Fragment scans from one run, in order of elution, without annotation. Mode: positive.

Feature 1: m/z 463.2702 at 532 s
Major (50-100%)	135.073, 193.965, 226.004, 270.321, 328.267, 338.160, 357.121, 395.236, 437.812, 460.285

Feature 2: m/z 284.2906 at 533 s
Major (50-100%)	97.064, 116.112, 135.082, 149.138, 163.159, 166.863, 189.173, 265.260, 267.140, 269.288

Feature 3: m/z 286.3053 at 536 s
Major (50-100%)	284.295
Minor (0-15%)	149.131, 157.107, 197.093, 207.173, 225.080, 248.245, 266.961, 268.306, 270.141

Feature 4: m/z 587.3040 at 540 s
Major (50-100%)	339.136
Moderate (15-50%)	428.213, 429.204
Minor (0-15%)	105.070, 151.068, 162.998, 163.077, 271.166, 516.676, 551.341

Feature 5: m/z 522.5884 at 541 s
Major (50-100%)	184.893, 235.218, 270.316, 289.992, 314.220
Moderate (15-50%)	105.066, 148.955, 153.097, 271.313, 388.850

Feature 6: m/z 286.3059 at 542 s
Major (50-100%)	286.310
Minor (0-15%)	88.921, 126.972, 190.166, 216.970, 220.932, 247.164, 268.302, 284.291, 284.337

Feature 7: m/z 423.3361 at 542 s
Major (50-100%)	169.084, 210.129, 210.964, 226.953, 239.145, 314.202, 318.894, 321.212, 336.168, 421.261

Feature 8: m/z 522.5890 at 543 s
Major (50-100%)	522.595
Minor (0-15%)	111.059, 270.322, 341.697, 428.190, 429.171, 433.242, 466.351, 501.877, 520.347

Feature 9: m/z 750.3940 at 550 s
Major (50-100%)	709.377, 710.379, 711.380
Moderate (15-50%)	226.948, 712.375
Minor (0-15%)	195.156, 430.905, 694.345, 747.842, 750.388

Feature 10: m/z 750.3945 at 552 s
Major (50-100%)	709.378, 710.385
Moderate (15-50%)	711.381
Minor (0-15%)	226.955, 385.229, 386.242, 518.855, 683.430, 712.386, 713.399

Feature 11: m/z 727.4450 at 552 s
Major (50-100%)	165.125, 175.068, 200.956, 226.944, 522.360, 577.367, 661.350, 706.470
Moderate (15-50%)	356.125, 383.205

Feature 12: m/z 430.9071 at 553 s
Major (50-100%)	226.951
Moderate (15-50%)	416.251, 429.258, 429.315
Minor (0-15%)	158.967, 161.134, 177.118, 235.148, 294.945, 429.217

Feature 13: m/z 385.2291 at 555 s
Major (50-100%)	165.127, 211.198, 247.073, 287.132, 296.855, 367.230, 367.390, 371.230, 371.767, 383.213

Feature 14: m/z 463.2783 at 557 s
Major (50-100%)	142.056, 237.047, 242.283, 333.117, 379.129, 406.216, 410.096, 436.846, 460.270, 461.264

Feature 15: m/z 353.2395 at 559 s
Major (50-100%)	190.040, 313.296, 331.299
Moderate (15-50%)	129.071, 158.016, 213.083, 271.143, 288.905, 295.280, 350.297

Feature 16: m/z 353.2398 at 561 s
Major (50-100%)	353.245
Minor (0-15%)	158.963, 160.131, 205.068, 220.942, 247.245, 290.287, 311.127, 318.654, 351.154

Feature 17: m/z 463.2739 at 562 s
Major (50-100%)	136.053, 180.917, 226.958, 270.321, 373.204, 435.885, 454.471, 463.277
Moderate (15-50%)	327.937, 385.242

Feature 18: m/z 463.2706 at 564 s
Major (50-100%)	121.066, 181.933, 187.067, 192.932, 240.276, 350.279, 393.213, 399.334, 445.898, 452.276

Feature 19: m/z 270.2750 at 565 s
Major (50-100%)	270.278
Minor (0-15%)	109.101, 181.933, 185.063, 193.992, 197.160, 205.154

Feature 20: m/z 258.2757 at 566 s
Major (50-100%)	256.262, 258.280
Minor (0-15%)	95.047, 138.129, 148.866, 165.158, 217.108, 238.246, 256.164, 256.299

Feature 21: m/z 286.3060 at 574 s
Major (50-100%)	94.012, 113.057, 150.934, 189.158, 208.178, 245.265, 252.231, 284.291, 284.329

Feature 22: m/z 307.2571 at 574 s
Major (50-100%)	305.156
Moderate (15-50%)	163.147, 243.213, 261.216, 307.259
Minor (0-15%)	119.084, 135.122, 159.114, 161.126, 233.226

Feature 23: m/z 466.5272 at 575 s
Major (50-100%)	466.534
Minor (0-15%)	166.090, 242.287, 409.725, 423.156, 433.246, 434.216, 463.298, 463.778, 464.291

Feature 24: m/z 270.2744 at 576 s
Major (50-100%)	184.895, 223.069

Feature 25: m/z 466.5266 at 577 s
Major (50-100%)	466.533
Minor (0-15%)	216.091, 226.949, 265.966, 303.271, 463.275, 463.776, 464.194, 464.262, 464.312

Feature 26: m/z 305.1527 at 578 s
Major (50-100%)	187.154, 303.106
Moderate (15-50%)	99.946, 193.906, 202.896, 223.164, 232.097, 262.228, 262.928, 267.032

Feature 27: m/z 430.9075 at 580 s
Major (50-100%)	226.953
Moderate (15-50%)	429.320, 429.365
Minor (0-15%)	158.928, 158.962, 161.136, 165.012, 415.251, 428.263, 428.748

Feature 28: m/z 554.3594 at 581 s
Major (50-100%)	551.352, 552.357
Moderate (15-50%)	129.989, 177.115, 188.111, 254.156, 421.263, 528.487, 543.881, 550.869

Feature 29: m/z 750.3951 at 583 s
Major (50-100%)	709.379, 710.382
Moderate (15-50%)	711.380, 712.383
Minor (0-15%)	226.954, 430.916, 684.417, 693.348, 696.344, 713.392

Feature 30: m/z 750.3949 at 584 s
Major (50-100%)	709.380
Moderate (15-50%)	710.384, 711.380, 712.384
Minor (0-15%)	226.945, 714.399, 747.542, 750.399

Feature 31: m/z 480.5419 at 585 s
Major (50-100%)	107.969, 213.178, 242.284, 250.253, 305.160, 446.798, 452.534, 460.293, 473.509, 478.279

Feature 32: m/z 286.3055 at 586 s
Major (50-100%)	103.074, 104.077, 113.137, 153.160, 207.211, 220.027, 227.778, 245.880, 249.227, 284.331

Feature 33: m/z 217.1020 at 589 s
Major (50-100%)	217.105
Minor (0-15%)	199.180, 199.801, 200.052, 213.016, 214.217, 215.124

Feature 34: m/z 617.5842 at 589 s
Major (50-100%)	320.293, 321.293
Minor (0-15%)	184.893, 197.980, 205.938, 228.957, 322.299, 536.299, 561.420, 614.335

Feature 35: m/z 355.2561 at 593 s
Major (50-100%)	355.260
Moderate (15-50%)	313.289
Minor (0-15%)	139.147, 145.094, 187.018, 283.173, 309.272, 309.297, 312.326, 352.924

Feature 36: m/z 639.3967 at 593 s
Major (50-100%)	639.405
Moderate (15-50%)	226.951, 591.305
Minor (0-15%)	214.794, 283.267, 469.291, 569.319, 595.372, 598.898, 637.367

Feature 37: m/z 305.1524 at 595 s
Major (50-100%)	303.110
Moderate (15-50%)	141.087, 151.110, 199.163, 214.858, 258.874, 263.231, 270.890, 303.136, 303.209

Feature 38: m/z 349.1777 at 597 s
Major (50-100%)	349.182
Minor (0-15%)	109.079, 157.097, 214.211, 300.090, 305.211, 310.270, 331.125, 347.166, 347.300

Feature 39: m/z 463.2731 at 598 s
Major (50-100%)	109.063, 187.056, 226.955, 260.089, 383.224, 393.216, 461.275
Moderate (15-50%)	265.101, 387.032, 423.099

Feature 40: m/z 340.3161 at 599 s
Major (50-100%)	254.284, 298.308, 340.319
Moderate (15-50%)	255.291, 299.310, 338.339
Minor (0-15%)	144.022, 205.875, 280.297, 298.159

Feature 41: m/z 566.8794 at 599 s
Major (50-100%)	362.927, 430.915, 565.375
Moderate (15-50%)	226.952, 294.935, 339.269, 363.947, 495.313, 564.863, 565.339

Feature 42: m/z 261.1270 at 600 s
Major (50-100%)	223.923, 231.803, 258.275, 259.079, 259.117, 259.153, 259.282
Moderate (15-50%)	116.907

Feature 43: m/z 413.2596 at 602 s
Major (50-100%)	413.266
Minor (0-15%)	189.018, 245.073, 301.139, 302.142, 311.106, 347.168, 395.366, 410.472, 411.473

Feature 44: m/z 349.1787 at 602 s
Major (50-100%)	349.184
Minor (0-15%)	236.943, 278.085, 295.150, 322.237, 347.169, 347.301

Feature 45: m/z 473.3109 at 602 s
Major (50-100%)	249.068, 305.129, 361.192, 417.257, 473.316
Moderate (15-50%)	250.070, 362.195, 413.259, 418.258
Minor (0-15%)	306.132

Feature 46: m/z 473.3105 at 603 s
Major (50-100%)	249.067, 305.130, 361.191, 417.255, 473.317
Moderate (15-50%)	306.133, 362.194, 418.258
Minor (0-15%)	147.118, 250.070

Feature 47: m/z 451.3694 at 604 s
Major (50-100%)	451.375
Moderate (15-50%)	413.267
Minor (0-15%)	137.095, 149.021, 246.023, 384.718, 414.269, 447.160, 448.212, 449.266

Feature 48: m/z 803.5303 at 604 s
Major (50-100%)	413.266
Moderate (15-50%)	226.954, 414.268
Minor (0-15%)	301.142, 302.139, 415.271, 495.296, 666.005, 717.148, 803.539

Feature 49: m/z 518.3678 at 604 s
Major (50-100%)	361.196, 451.374, 473.317
Moderate (15-50%)	305.130, 362.199, 417.251, 452.383, 474.320, 475.326
Minor (0-15%)	306.130

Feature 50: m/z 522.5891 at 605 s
Major (50-100%)	522.596
Minor (0-15%)	184.888, 270.313, 362.199, 451.375, 452.375, 453.381, 474.322, 503.300, 519.320

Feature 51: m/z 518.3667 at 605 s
Major (50-100%)	451.375
Moderate (15-50%)	305.129, 473.318
Minor (0-15%)	144.077, 226.946, 230.886, 270.317, 379.904, 452.375, 516.506

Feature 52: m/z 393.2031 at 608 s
Major (50-100%)	393.208
Minor (0-15%)	149.021, 167.030, 185.893, 197.028, 245.053, 284.958, 323.209, 372.178, 390.262

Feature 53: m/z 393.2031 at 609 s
Major (50-100%)	393.209
Minor (0-15%)	149.021, 158.966, 169.040, 200.111, 252.999, 333.288, 354.259, 390.270, 391.197

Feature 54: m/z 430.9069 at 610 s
Major (50-100%)	226.952
Moderate (15-50%)	158.962, 429.318
Minor (0-15%)	129.986, 221.153, 362.930, 415.255, 428.225, 428.287, 429.281

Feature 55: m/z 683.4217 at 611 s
Major (50-100%)	144.082, 226.953, 294.948, 346.802, 482.101, 519.594, 531.341, 545.324, 578.377, 681.266

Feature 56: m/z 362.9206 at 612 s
Major (50-100%)	158.966, 226.950
Minor (0-15%)	133.107, 227.958, 293.216, 301.869, 360.906, 361.122, 361.238, 361.349

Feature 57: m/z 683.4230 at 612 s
Major (50-100%)	683.433
Minor (0-15%)	189.086, 226.951, 320.870, 420.878, 475.298, 540.857, 577.907, 681.385, 681.464

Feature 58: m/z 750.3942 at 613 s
Major (50-100%)	709.380, 711.379
Moderate (15-50%)	710.381, 712.384
Minor (0-15%)	683.436, 693.346, 713.382, 747.491, 747.842

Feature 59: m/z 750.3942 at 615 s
Major (50-100%)	709.380, 711.379
Moderate (15-50%)	710.383, 712.380
Minor (0-15%)	226.951, 653.317, 746.840, 748.847

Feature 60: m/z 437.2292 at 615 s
Major (50-100%)	184.888, 252.869, 315.000, 320.864, 435.220, 435.331
Moderate (15-50%)	169.053, 297.119, 368.982, 435.176

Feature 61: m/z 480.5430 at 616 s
Major (50-100%)	480.549
Minor (0-15%)	205.165, 226.964, 411.212, 411.241, 434.406, 441.289, 476.326, 477.221, 478.781

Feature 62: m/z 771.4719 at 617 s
Major (50-100%)	226.951, 362.930, 498.901, 566.891
Moderate (15-50%)	158.963, 428.870, 430.910, 454.962, 701.407, 769.468

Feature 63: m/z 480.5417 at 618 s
Major (50-100%)	226.965, 413.268, 413.747, 439.278, 441.290, 467.395, 476.483, 478.230, 478.299, 478.494

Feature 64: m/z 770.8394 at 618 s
Major (50-100%)	158.964, 226.952
Moderate (15-50%)	293.183, 362.927, 430.913, 498.898, 500.918, 601.204, 634.863, 672.466

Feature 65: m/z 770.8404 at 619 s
Major (50-100%)	226.952
Moderate (15-50%)	158.961, 430.916, 469.916, 498.896
Minor (0-15%)	362.920, 453.783, 542.868, 566.885, 634.879

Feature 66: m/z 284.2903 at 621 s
Major (50-100%)	130.978, 133.100, 158.961, 189.128, 230.877, 243.141, 266.285, 270.308
Moderate (15-50%)	245.874

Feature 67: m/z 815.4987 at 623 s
Major (50-100%)	158.963, 226.954, 783.574
Moderate (15-50%)	342.916, 357.259, 358.894, 362.925, 595.372, 608.873, 608.954

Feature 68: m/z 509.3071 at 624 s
Major (50-100%)	507.328, 507.805
Moderate (15-50%)	226.949, 362.944, 371.165, 414.781, 439.299, 441.298, 507.233, 507.762

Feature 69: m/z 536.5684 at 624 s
Major (50-100%)	536.575
Moderate (15-50%)	284.296
Minor (0-15%)	226.949, 238.905, 257.272, 265.964, 282.330, 336.836, 432.275, 532.296

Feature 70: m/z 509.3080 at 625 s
Major (50-100%)	509.316
Minor (0-15%)	166.091, 226.950, 371.167, 416.708, 441.298, 479.408, 489.340, 507.328, 507.804

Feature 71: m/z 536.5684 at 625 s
Major (50-100%)	536.575
Minor (0-15%)	129.987, 158.966, 199.098, 320.154, 370.234, 467.228, 488.329, 534.576, 534.825

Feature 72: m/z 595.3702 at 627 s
Major (50-100%)	340.359, 341.353, 509.261, 526.291, 593.428
Moderate (15-50%)	140.955, 388.858, 391.875, 456.832, 525.284

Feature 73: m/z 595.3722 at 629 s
Major (50-100%)	143.154, 159.048, 170.108, 173.082, 186.882, 189.081, 226.955, 253.884, 525.280, 593.328

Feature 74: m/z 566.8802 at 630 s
Major (50-100%)	158.963, 226.951, 362.925
Moderate (15-50%)	215.752, 294.942, 297.346, 431.913
Minor (0-15%)	430.911, 496.806, 563.364

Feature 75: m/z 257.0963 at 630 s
Major (50-100%)	257.100
Minor (0-15%)	187.061, 191.065, 192.874, 201.142, 229.750, 240.152, 242.074, 255.077, 255.188

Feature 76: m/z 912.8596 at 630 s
Major (50-100%)	494.566
Moderate (15-50%)	495.569
Minor (0-15%)	189.089, 200.950, 226.951, 301.167, 382.399, 496.573, 608.884, 629.866

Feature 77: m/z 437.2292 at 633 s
Major (50-100%)	437.235
Moderate (15-50%)	184.888
Minor (0-15%)	184.912, 215.247, 242.285, 243.293, 252.874, 320.865, 434.391, 435.486

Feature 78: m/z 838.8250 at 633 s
Major (50-100%)	226.951
Moderate (15-50%)	158.969, 227.948, 265.963, 421.230, 421.332, 430.912, 566.884, 702.864, 770.836

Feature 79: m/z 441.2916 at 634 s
Major (50-100%)	441.297
Moderate (15-50%)	438.502
Minor (0-15%)	166.986, 226.952, 259.912, 315.154, 371.156, 438.239, 439.337, 439.505

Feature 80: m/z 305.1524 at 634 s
Major (50-100%)	303.112
Moderate (15-50%)	107.087, 116.097, 119.092, 125.153, 142.158, 205.125, 209.011, 215.098, 302.132

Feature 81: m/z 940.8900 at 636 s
Major (50-100%)	522.599, 523.602
Moderate (15-50%)	226.949, 524.603
Minor (0-15%)	158.966, 265.960, 294.938, 362.919, 430.904, 521.494

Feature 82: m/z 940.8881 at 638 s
Major (50-100%)	522.595
Moderate (15-50%)	226.952, 523.600, 524.606
Minor (0-15%)	359.871, 362.926, 368.237, 441.295, 494.557, 702.851

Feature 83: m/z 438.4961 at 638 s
Major (50-100%)	145.087, 162.014, 165.091, 242.283, 293.150, 304.360, 315.151, 321.885, 371.168, 436.482

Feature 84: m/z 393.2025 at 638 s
Major (50-100%)	393.208
Minor (0-15%)	158.966, 185.153, 224.937, 265.967, 335.366, 362.194, 391.162, 391.318, 391.364

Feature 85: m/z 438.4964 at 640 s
Major (50-100%)	214.250, 301.178
Moderate (15-50%)	123.040, 189.021, 226.956, 242.282, 381.870, 385.440, 395.983, 397.359

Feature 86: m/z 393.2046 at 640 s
Major (50-100%)	393.208
Minor (0-15%)	145.097, 149.016, 158.964, 185.055, 189.089, 227.088, 261.139, 391.281, 391.316

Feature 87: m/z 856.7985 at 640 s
Major (50-100%)	441.297
Moderate (15-50%)	438.499, 439.505, 442.297
Minor (0-15%)	226.952, 315.148, 362.926, 443.314, 853.645, 854.650

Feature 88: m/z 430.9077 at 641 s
Major (50-100%)	226.951
Moderate (15-50%)	429.315
Minor (0-15%)	157.092, 158.963, 311.288, 320.860, 399.226, 428.284, 429.176, 429.210

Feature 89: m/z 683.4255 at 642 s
Major (50-100%)	683.435
Moderate (15-50%)	158.968, 226.953
Minor (0-15%)	265.962, 302.185, 439.941, 531.391, 606.398, 681.417, 681.711

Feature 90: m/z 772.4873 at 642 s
Major (50-100%)	158.962, 226.952, 430.909, 498.902, 566.890, 772.490
Moderate (15-50%)	227.957, 265.961, 294.934, 362.926

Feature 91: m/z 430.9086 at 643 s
Major (50-100%)	226.951
Moderate (15-50%)	158.965, 429.320
Minor (0-15%)	161.865, 227.952, 253.880, 320.871, 362.927, 428.737, 429.253

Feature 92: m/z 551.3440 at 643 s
Major (50-100%)	129.991, 137.104, 183.095, 200.960, 268.306, 401.935, 418.811, 458.979, 481.259, 482.272

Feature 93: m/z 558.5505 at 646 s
Major (50-100%)	558.559
Minor (0-15%)	393.213, 455.309, 483.233, 554.795, 555.281, 555.320, 555.383, 555.431, 556.230

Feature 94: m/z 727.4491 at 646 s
Major (50-100%)	135.006, 226.954, 300.888, 318.724, 388.848, 441.299, 456.842, 540.899, 592.812, 725.419

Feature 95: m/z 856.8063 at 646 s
Major (50-100%)	438.503, 441.298
Moderate (15-50%)	430.923, 439.505, 442.301, 853.652
Minor (0-15%)	226.954, 270.976, 494.568, 854.608

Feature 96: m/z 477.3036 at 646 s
Major (50-100%)	475.492, 477.308
Moderate (15-50%)	208.945, 215.106, 265.172, 284.286, 436.979, 460.285, 474.339, 475.287

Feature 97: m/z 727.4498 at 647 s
Major (50-100%)	727.460
Moderate (15-50%)	441.287, 555.352, 592.807
Minor (0-15%)	226.950, 252.879, 308.100, 311.220, 526.831, 685.432

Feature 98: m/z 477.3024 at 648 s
Major (50-100%)	149.023, 226.965, 270.307, 270.988, 296.968, 306.889, 339.067, 475.216, 475.457, 477.306

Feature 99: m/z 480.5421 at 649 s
Major (50-100%)	480.549
Moderate (15-50%)	441.299
Minor (0-15%)	171.059, 226.954, 256.713, 411.232, 442.303, 477.306, 477.405, 478.315

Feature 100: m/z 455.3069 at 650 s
Major (50-100%)	455.313
Minor (0-15%)	207.870, 226.263, 226.959, 321.856, 329.177, 351.202, 415.153, 453.205, 453.292

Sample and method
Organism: Cyanobacteria
Acquired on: maXis
Preparation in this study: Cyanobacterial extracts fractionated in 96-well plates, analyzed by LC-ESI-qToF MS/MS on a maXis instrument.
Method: LC-ESI-qToF MS/MS, maXis
Project: Cyanobacteria
Accession: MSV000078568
